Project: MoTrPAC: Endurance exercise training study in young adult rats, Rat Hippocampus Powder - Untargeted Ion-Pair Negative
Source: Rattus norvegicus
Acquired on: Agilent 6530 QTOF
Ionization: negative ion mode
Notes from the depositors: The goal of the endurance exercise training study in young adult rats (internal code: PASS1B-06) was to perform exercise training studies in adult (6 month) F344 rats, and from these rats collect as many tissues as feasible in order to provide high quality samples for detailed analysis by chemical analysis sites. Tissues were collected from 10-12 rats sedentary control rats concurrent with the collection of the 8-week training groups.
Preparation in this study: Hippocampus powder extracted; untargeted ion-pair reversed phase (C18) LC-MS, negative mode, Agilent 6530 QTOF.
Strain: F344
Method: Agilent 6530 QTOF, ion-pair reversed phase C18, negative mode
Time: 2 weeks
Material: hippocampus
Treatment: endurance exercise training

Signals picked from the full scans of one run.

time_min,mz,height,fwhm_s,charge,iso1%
8.44,611.145,9.9e2,7,-,-
8.48,586.047,2.1e3,16,-,-
8.49,731.078,3.5e3,14,-,-
8.49,1092.128,2.2e3,13,-,-
8.49,897.118,2.2e3,9,-,-
8.49,749.038,2.0e3,13,-,-
8.49,814.075,1.8e3,14,-,-
8.49,884.286,1.2e3,13,-,-
8.49,518.070,1.2e3,10,-,-
8.49,263.023,1.1e3,7,-,-
8.51,1096.102,4.0e3,12,-,-
8.51,885.624,3.0e3,9,2,66
8.51,797.103,2.4e3,12,-,-
8.51,63.294,2.3e3,8,-,-
8.51,1098.100,2.1e3,12,-,-
8.51,61.857,2.1e3,8,-,-
8.51,81.813,2.0e3,7,-,-
8.51,707.137,2.0e3,8,-,-
8.51,1013.163,1.5e3,10,-,-
8.51,63.402,1.5e3,5,-,-
8.51,65.233,1.4e3,8,-,-
8.51,63.533,1.3e3,8,-,-
8.51,472.085,1.2e3,10,-,-
8.51,127.858,1.0e3,6,-,-
8.52,1056.186,4.0e3,13,-,-
8.52,59.803,3.5e3,7,-,-
8.52,61.618,3.2e3,6,-,-
8.52,61.776,2.7e3,7,-,-
8.52,61.222,2.5e3,7,-,-
8.52,61.538,2.4e3,7,-,-
8.52,100.679,2.3e3,5,-,-
8.52,319.038,2.1e3,9,-,-
8.52,718.107,2.1e3,11,-,-
8.52,688.494,2.0e3,8,-,-
8.52,666.102,1.9e3,11,-,-
8.52,75.140,1.8e3,8,-,-
8.52,445.033,1.8e3,10,-,-
8.52,60.789,1.7e3,5,-,-
8.52,410.054,1.7e3,11,-,-
8.52,107.578,1.6e3,6,-,-
8.52,126.580,1.5e3,6,-,-
8.52,90.721,1.5e3,4,-,-
8.52,125.465,1.4e3,4,-,-
8.52,62.493,1.2e3,6,-,-
8.54,60.010,4.2e3,6,-,-
8.54,60.118,3.9e3,6,-,-
8.54,60.038,3.8e3,6,-,-
8.54,124.246,3.8e3,6,-,-
8.54,60.064,3.3e3,5,-,-
8.54,61.168,3.3e3,6,-,-
8.54,79.209,3.3e3,5,-,-
8.54,61.063,3.3e3,7,-,-
8.54,61.116,3.3e3,6,-,-
8.54,79.330,3.2e3,4,-,-
8.54,89.745,3.2e3,4,-,-
8.54,59.854,3.1e3,5,-,-
8.54,79.269,3.0e3,4,-,-
8.54,89.837,3.0e3,6,-,-
8.54,78.961,2.9e3,9,-,-
8.54,89.652,2.6e3,6,-,-
8.54,79.387,2.6e3,6,-,-
8.54,80.625,2.3e3,6,-,-
8.54,60.826,2.3e3,6,-,-
8.54,124.458,2.2e3,4,-,-
8.54,102.173,2.1e3,6,-,-
8.54,91.794,2.1e3,6,-,-
8.54,443.986,2.0e3,5,-,-
8.54,79.151,1.9e3,7,-,-
8.54,102.108,1.8e3,7,-,-
8.54,91.889,1.8e3,7,-,-
8.54,80.447,1.7e3,5,-,-
8.54,60.746,1.6e3,6,-,-
8.54,61.275,1.6e3,6,-,-
8.54,90.767,1.6e3,7,-,-
8.54,74.233,1.6e3,4,-,-
8.54,90.815,1.6e3,7,-,-
8.54,60.906,1.5e3,6,-,-
8.54,80.744,1.5e3,5,-,-
8.54,125.411,1.5e3,5,-,-
8.54,537.081,1.4e3,7,-,-
8.54,89.932,1.4e3,5,-,-
8.54,361.076,1.3e3,5,-,-
8.54,125.940,1.3e3,6,-,-
8.54,89.790,1.3e3,5,-,-
8.54,437.215,1.2e3,4,-,-
8.54,144.530,1.0e3,5,-,-
8.54,62.444,1.0e3,6,-,-
8.56,61.697,3.8e3,8,-,-
8.56,1059.157,3.5e3,9,2,91
8.56,80.566,2.6e3,6,-,-
8.56,61.010,2.6e3,6,-,-
8.56,62.334,2.5e3,7,-,-
8.56,80.508,2.2e3,8,-,-
8.56,107.528,2.1e3,4,-,-
8.56,100.873,1.9e3,4,-,-
8.56,80.685,1.8e3,6,-,-
8.56,62.175,1.7e3,6,-,-
8.56,62.387,1.6e3,6,-,-
8.56,102.304,1.6e3,6,-,-
8.56,63.134,1.6e3,7,-,-
8.56,100.616,1.5e3,5,-,-
8.56,1054.197,1.5e3,7,-,-
8.56,63.507,1.4e3,7,-,-
8.56,91.841,1.3e3,7,-,-
8.57,63.455,3.5e3,9,-,-
8.57,62.226,2.6e3,7,-,-
8.57,62.281,2.4e3,7,-,-
8.57,793.046,2.3e3,9,-,-
8.57,81.933,2.3e3,7,-,-
8.57,670.091,2.1e3,11,-,-
8.57,103.611,1.9e3,7,-,-
8.57,81.872,1.8e3,7,-,-
8.57,91.701,1.7e3,6,-,-
8.57,64.747,1.6e3,8,-,-
8.57,81.754,1.5e3,6,-,-
8.57,93.864,1.5e3,7,-,-
8.57,91.749,1.4e3,5,-,-
8.57,81.990,1.4e3,7,-,-
8.57,56.246,1.4e3,8,-,-
8.57,1140.101,1.3e3,10,-,-
8.57,83.184,1.3e3,9,-,-
8.57,103.675,1.3e3,7,-,-
8.57,83.253,1.3e3,8,-,-
8.57,63.347,1.3e3,7,-,-
8.57,103.743,1.2e3,6,-,-
8.57,51.229,1.2e3,8,-,-
8.57,1099.103,1.1e3,12,-,-
8.57,61.907,1.1e3,5,-,-
8.57,64.638,1.1e3,7,-,-
8.57,463.994,1.0e3,15,-,-
8.59,888.631,4.6e3,9,2,67
8.59,1160.138,4.3e3,12,1,38
8.59,1070.148,4.3e3,10,2,106
8.59,368.038,4.0e3,14,-,-
8.59,526.027,4.0e3,11,-,-
8.59,1081.138,3.9e3,6,2,67
8.59,899.622,3.9e3,7,2,77
8.59,461.997,2.3e3,13,-,-
8.59,896.619,2.3e3,10,-,-
8.59,558.063,2.1e3,10,1,40
8.59,63.373,2.1e3,9,-,-
8.59,1107.125,1.9e3,7,-,-
8.59,63.617,1.9e3,8,-,-
8.59,576.075,1.7e3,12,-,-
8.59,942.112,1.6e3,8,-,-
8.59,1092.626,1.4e3,5,-,-
8.59,65.395,1.3e3,9,-,-
8.59,458.069,1.3e3,8,-,-
8.59,771.020,1.3e3,12,-,-
8.59,54.574,1.2e3,9,-,-
8.61,1182.121,3.8e3,8,1,42
8.61,794.061,3.4e3,14,1,38
8.61,1084.646,3.3e3,5,-,-
8.61,507.021,2.5e3,8,-,-
8.61,1077.182,1.5e3,9,-,-
8.61,509.994,1.5e3,8,-,-
8.61,939.102,1.2e3,6,-,-
8.61,926.332,1.2e3,5,-,-
8.61,950.598,1.2e3,4,-,-
8.61,1102.115,1.2e3,4,-,-
8.61,812.035,1.1e3,7,-,-
8.61,809.059,1.1e3,11,-,-
8.62,606.086,4.7e3,8,-,-
8.62,1163.104,3.9e3,7,1,43
8.62,819.085,2.9e3,10,-,-
8.62,529.003,2.2e3,14,-,-
8.62,710.120,1.8e3,13,-,-
8.62,614.046,1.6e3,12,-,-
8.62,466.012,1.6e3,15,-,-
8.62,953.145,1.4e3,13,-,-
8.62,732.079,1.3e3,14,-,-
8.62,611.006,1.3e3,8,-,-
8.62,815.025,1.3e3,14,-,-
8.62,1122.109,1.2e3,8,-,-
8.62,589.022,9.9e2,10,-,-
8.64,532.044,4.7e3,11,-,-
8.64,535.019,3.2e3,10,-,-
8.64,1106.126,3.1e3,8,-,-
8.64,1185.091,2.2e3,7,-,-
8.64,608.030,2.0e3,10,-,-
8.64,453.015,2.0e3,11,-,-
8.64,614.051,1.9e3,11,-,-
8.64,822.061,1.8e3,9,-,-
8.64,879.037,1.8e3,10,-,-
8.64,568.045,1.7e3,5,-,-
8.64,1191.102,1.7e3,5,-,-
8.64,1012.313,1.3e3,8,-,-
8.64,1198.088,1.2e3,6,-,-
8.64,690.034,1.1e3,12,-,-
8.64,937.091,1.1e3,6,-,-
8.66,1062.018,4.2e3,3,-,-
8.66,805.986,3.8e3,7,-,-
8.66,1037.933,3.1e3,3,-,-
8.66,816.047,2.8e3,10,-,-
8.66,835.057,2.4e3,9,1,38
8.66,915.109,1.9e3,5,-,-
8.66,958.974,1.9e3,6,-,-
8.66,537.993,1.7e3,9,-,-
8.66,617.021,1.6e3,11,-,-
8.66,996.013,1.5e3,5,-,-
8.66,920.035,1.2e3,11,-,-
8.66,901.026,1.1e3,7,-,-
8.67,885.055,3.9e3,10,-,-
8.67,975.131,1.3e3,5,-,-
8.67,1096.287,1.1e3,7,1,60
8.69,1011.310,2.4e3,10,-,-
8.71,463.010,1.4e3,22,-,-
8.71,685.966,1.3e3,17,-,-
8.71,422.998,1.1e3,14,-,-
8.72,130.945,2.3e3,23,-,-
8.74,875.201,2.0e3,8,-,-
8.74,897.187,1.9e3,7,1,42
8.74,770.940,1.0e3,6,-,-
8.76,853.219,3.1e3,6,1,40
8.76,528.139,3.0e3,7,-,-
8.76,600.988,1.8e3,13,-,-
8.77,306.077,4.3e3,7,-,-
8.77,505.001,1.3e3,18,-,-
8.79,608.102,1.2e3,7,-,-
8.81,217.002,1.2e3,12,-,-
8.81,124.985,9.9e2,6,-,-
8.82,469.029,1.1e3,11,-,-
8.91,381.008,1.0e3,17,-,-
8.96,675.109,1.9e3,5,-,-
8.97,528.139,3.9e3,4,-,-
8.97,328.046,2.2e3,7,-,-
8.97,853.217,1.2e3,4,-,-
8.97,413.023,1.1e3,4,-,-
8.99,1002.172,4.7e3,6,1,55
8.99,962.184,4.7e3,4,1,38
8.99,671.077,2.9e3,12,-,-
8.99,740.086,2.5e3,15,1,27
8.99,1024.151,2.5e3,3,-,-
8.99,984.165,1.9e3,4,-,-
8.99,996.174,1.7e3,11,-,-
8.99,1140.288,1.7e3,4,-,-
8.99,756.052,1.3e3,15,-,-
8.99,983.179,1.0e3,13,-,-
9.01,657.109,2.7e3,10,1,33
9.01,677.091,2.7e3,5,-,-
9.01,844.359,2.6e3,10,1,56
9.01,731.104,2.1e3,11,1,45
9.01,753.084,1.8e3,12,-,-
9.01,734.068,1.6e3,13,-,-
9.01,1112.737,1.6e3,3,-,-
9.01,762.069,1.3e3,16,-,-
9.01,802.313,1.2e3,12,1,70
9.01,972.170,1.2e3,7,-,-
9.02,948.173,1.9e3,8,1,54
9.02,445.982,1.5e3,7,-,-
9.02,1090.753,1.5e3,8,1,102
9.02,939.201,1.5e3,10,2,84
9.02,1118.308,1.4e3,5,-,-
9.02,1101.744,1.2e3,9,2,103
9.02,739.024,1.2e3,9,-,-
9.02,970.164,1.1e3,9,-,-
9.02,918.212,1.1e3,5,-,-
9.02,928.211,1.1e3,9,2,103
9.04,652.172,3.6e3,9,1,38
9.06,667.065,3.7e3,11,1,29
9.06,1055.270,1.2e3,5,-,-
9.07,261.074,3.5e3,7,-,-
9.07,275.089,1.7e3,5,-,-
9.07,1091.254,1.4e3,7,2,108
9.07,950.690,1.2e3,6,2,75
9.09,733.050,1.7e3,9,-,-
9.09,895.205,1.7e3,7,1,42
9.09,917.197,1.6e3,4,-,-
9.11,656.112,4.5e3,11,-,-
9.11,247.058,2.4e3,6,-,-
9.11,881.190,2.3e3,6,1,45
9.11,303.120,1.8e3,3,-,-
9.11,974.204,1.8e3,12,1,44
9.11,661.126,1.7e3,6,-,-
9.11,395.089,1.7e3,7,-,-
9.11,1007.240,1.5e3,6,1,63
9.11,903.175,1.5e3,6,-,-
9.12,773.199,2.0e3,7,1,39
9.12,1166.275,1.4e3,6,1,57
9.14,1119.235,4.1e3,5,1,39
9.16,507.083,2.4e3,6,-,-
9.16,1141.218,1.9e3,6,-,-
9.17,117.020,4.4e3,8,-,-
9.17,397.037,2.7e3,6,1,25
9.17,279.010,2.3e3,7,-,-
9.17,1170.204,1.2e3,5,1,63
9.17,391.021,1.2e3,5,-,-
9.19,1148.222,1.1e3,5,1,71
9.19,257.029,1.0e3,7,-,-
9.21,564.064,1.8e3,7,-,-
9.21,558.052,1.0e3,4,-,-
9.22,822.181,4.1e3,5,1,41
9.24,844.162,2.6e3,6,1,44
9.24,768.125,1.8e3,6,-,-
9.24,866.145,1.5e3,6,1,51
9.26,557.092,1.4e3,7,-,-
9.26,1172.201,1.2e3,5,-,-
9.27,824.177,2.7e3,6,1,41
9.27,236.024,1.8e3,7,-,-
9.27,931.135,1.5e3,5,-,-
9.27,1079.178,1.2e3,3,-,-
9.27,884.116,1.0e3,8,-,-
9.29,61.989,3.8e3,7,-,-
9.29,720.100,3.5e3,4,-,-
9.29,960.204,2.6e3,6,-,-
9.29,868.141,2.6e3,4,-,-
9.29,717.124,2.3e3,6,-,-
9.29,783.094,2.3e3,5,-,-
9.29,982.184,2.2e3,5,-,-
9.29,805.077,2.2e3,4,-,-
9.31,837.088,3.0e3,4,1,47
9.31,815.104,2.5e3,4,-,-
9.31,322.045,2.3e3,5,-,-
9.31,648.032,1.7e3,4,-,-
9.31,711.108,1.7e3,4,-,-
9.31,733.099,1.3e3,4,-,-
9.31,796.011,1.1e3,10,-,-
9.31,799.122,1.0e3,5,-,-
9.32,711.030,4.0e3,5,-,-
9.32,669.033,2.4e3,4,-,-
9.32,756.986,2.0e3,4,-,-
9.32,951.129,1.6e3,6,1,57
9.32,798.065,1.6e3,7,1,80
9.32,650.026,1.5e3,5,-,-
9.32,603.004,1.4e3,10,-,-
9.32,642.019,1.4e3,4,1,49
9.32,685.006,1.1e3,6,-,-
9.32,956.072,1.0e3,7,-,-
9.34,1197.049,2.7e3,5,-,-
9.34,1177.196,2.0e3,9,1,46
9.34,934.096,1.8e3,12,1,44
9.34,912.109,1.4e3,10,-,-
9.34,663.016,1.2e3,4,-,-
9.36,133.014,2.9e3,4,-,-
9.36,1054.018,2.3e3,5,-,-
9.36,1169.054,1.4e3,5,-,-
9.36,1165.252,1.1e3,4,-,-
9.37,664.972,3.0e3,5,-,-
9.37,726.031,1.9e3,7,-,-
9.37,810.168,1.8e3,7,-,-
9.37,800.027,1.2e3,8,-,-
9.37,969.046,1.0e3,4,-,-
9.37,1003.069,1.0e3,9,-,-
9.39,823.079,1.6e3,8,-,-
9.39,1010.072,1.5e3,5,1,51
9.41,841.058,1.7e3,8,1,25
9.41,658.986,1.0e3,4,-,-
9.42,994.117,2.5e3,7,-,-
9.42,778.045,2.3e3,9,-,-
9.44,1016.097,2.6e3,7,1,36
9.44,580.057,2.2e3,10,1,29
9.44,953.135,2.1e3,12,1,69
9.44,259.022,2.1e3,3,-,-
9.44,614.128,2.0e3,4,-,-
9.44,546.106,1.3e3,11,-,-
9.44,1142.118,1.2e3,5,-,-
9.44,957.970,1.2e3,67,-,-
9.44,476.070,1.1e3,6,-,-
9.44,1036.315,1.0e3,7,1,63
9.46,931.161,3.2e3,5,1,42
9.46,819.072,3.1e3,7,1,43
9.46,130.051,2.3e3,12,-,-
9.46,755.110,2.0e3,7,-,-
9.46,732.068,1.9e3,7,-,-
9.46,975.116,1.8e3,10,1,83
9.46,890.134,1.5e3,6,1,52
9.46,847.066,1.1e3,9,-,-
9.47,742.113,2.8e3,8,1,32
9.47,1038.081,1.6e3,7,-,-
9.47,754.049,1.1e3,7,-,-
9.49,521.106,4.6e3,9,1,25
9.49,1044.092,1.5e3,12,-,-
9.49,284.089,1.4e3,7,-,-
9.51,499.129,3.3e3,6,-,-
9.51,718.139,2.2e3,3,-,-
9.51,543.086,2.1e3,11,-,-
9.51,477.148,1.6e3,7,-,-
9.51,582.051,1.4e3,10,-,-
9.51,409.023,1.2e3,7,-,-
9.52,415.034,3.8e3,7,-,-
9.52,387.043,2.7e3,14,-,-
9.52,645.095,1.8e3,5,-,-
9.52,710.042,1.7e3,6,-,-
9.52,759.114,1.6e3,8,-,-
9.52,937.147,1.6e3,5,1,62
9.52,915.168,1.5e3,4,-,-
9.52,929.053,1.5e3,4,-,-
9.52,602.041,1.5e3,7,-,-
9.52,799.072,1.2e3,10,-,-
9.52,615.085,1.1e3,4,-,-
9.52,821.052,1.1e3,5,-,-
9.54,1004.115,4.4e3,6,1,44
9.54,1028.106,4.3e3,5,1,29
9.54,1000.110,3.6e3,6,1,42
9.54,612.065,2.4e3,7,-,-
9.54,804.089,2.4e3,3,-,-
9.54,907.073,2.0e3,4,-,-
9.54,1177.155,1.8e3,6,1,79
9.54,1026.098,1.8e3,6,1,50
9.54,740.117,1.7e3,8,-,-
